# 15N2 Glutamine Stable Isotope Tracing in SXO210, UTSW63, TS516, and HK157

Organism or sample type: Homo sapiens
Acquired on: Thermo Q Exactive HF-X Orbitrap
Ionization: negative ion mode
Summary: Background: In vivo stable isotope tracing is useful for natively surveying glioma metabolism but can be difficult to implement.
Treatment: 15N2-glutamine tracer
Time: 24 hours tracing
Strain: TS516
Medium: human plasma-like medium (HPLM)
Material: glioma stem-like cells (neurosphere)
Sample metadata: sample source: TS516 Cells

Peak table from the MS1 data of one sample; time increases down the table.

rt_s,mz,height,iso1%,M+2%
354,284.878,7.8e4,-,-
354,184.981,7.3e4,-,-
354,222.952,6.7e4,-,-
354,316.921,5.4e4,-,-
354,247.917,5.3e4,-,-
354,369.913,4.6e4,-,-
354,366.938,4.1e4,-,-
354,385.829,3.9e4,-,-
355,268.904,8.5e4,-,-
355,130.992,7.2e4,-,-
355,204.000,6.6e4,-,-
355,273.076,6.1e4,-,-
355,332.895,6.1e4,-,-
355,369.855,4.9e4,-,-
355,206.974,4.8e4,-,-
355,353.882,4.1e4,-,-
355,119.037,4.0e4,-,-
356,185.994,6.9e5,-,-
356,146.934,1.4e5,-,-
356,321.896,8.2e4,-,-
356,363.964,5.9e4,-,-
356,183.984,5.1e4,-,-
356,334.933,4.6e4,-,-
356,105.019,4.4e4,-,-
356,533.861,4.2e4,-,-
356,115.015,4.0e4,-,-
356,181.050,3.9e4,-,-
357,103.040,2.7e5,-,-
357,265.929,1.4e5,-,-
357,347.932,1.2e5,-,-
357,363.906,9.4e4,-,-
357,203.023,8.3e4,-,-
357,281.903,8.1e4,-,-
357,249.955,8.0e4,-,-
357,305.922,6.8e4,-,-
357,223.919,4.7e4,-,-
357,289.948,4.5e4,-,-
357,445.909,4.2e4,-,-
357,199.957,4.0e4,-,-
357,239.893,4.0e4,-,-
359,143.991,5.4e5,3,-
359,156.963,1.7e5,-,-
359,143.021,1.0e5,-,-
359,429.935,4.1e4,-,-
360,242.034,5.0e4,-,-
361,89.024,6.6e5,-,-
362,242.078,7.6e5,9,-
362,203.023,9.5e4,-,-
362,134.047,9.5e4,-,-
363,346.063,5.1e4,-,-
363,276.943,4.8e4,-,-
365,323.041,9.3e4,-,-
366,150.042,6.4e5,4,-
366,133.015,6.0e4,-,-
367,285.085,2.1e5,-,-
367,225.064,1.9e5,19,-
367,243.062,1.6e5,-,-
367,241.038,1.3e5,-,-
367,232.045,1.0e5,-,-
367,301.059,8.5e4,-,-
367,307.067,8.4e4,-,-
368,275.012,1.2e5,-,-
368,160.061,1.1e5,-,-
368,226.994,1.1e5,-,-
368,116.050,1.0e5,-,-
368,390.942,5.9e4,-,-
368,329.017,5.6e4,-,-
368,189.976,5.0e4,-,-
368,206.968,4.3e4,-,-
369,174.002,2.9e5,-,-
369,129.017,2.5e5,-,-
369,217.012,2.5e5,-,-
369,115.020,2.1e5,-,-
369,320.997,1.1e5,-,-
369,315.096,1.1e5,-,-
369,151.026,1.1e5,-,-
369,224.855,1.0e5,-,-
369,157.011,9.8e4,-,-
369,156.993,9.6e4,-,-
369,231.036,8.9e4,-,-
369,306.960,7.4e4,-,-
369,288.060,7.2e4,-,-
369,189.057,7.1e4,-,-
369,192.998,6.3e4,-,-
369,248.918,5.4e4,-,-
369,114.024,4.9e4,-,-
369,190.993,4.9e4,-,-
369,314.947,4.7e4,-,-
369,418.974,4.3e4,-,-
370,148.043,6.5e5,-,-
370,233.021,1.7e5,-,-
370,247.013,1.4e5,-,-
370,211.020,1.3e5,-,-
370,290.986,1.2e5,-,-
370,208.983,1.2e5,-,-
370,133.031,1.2e5,-,-
370,146.983,1.1e5,-,-
370,193.009,1.0e5,-,-
370,253.030,9.4e4,-,-
370,260.057,8.2e4,-,-
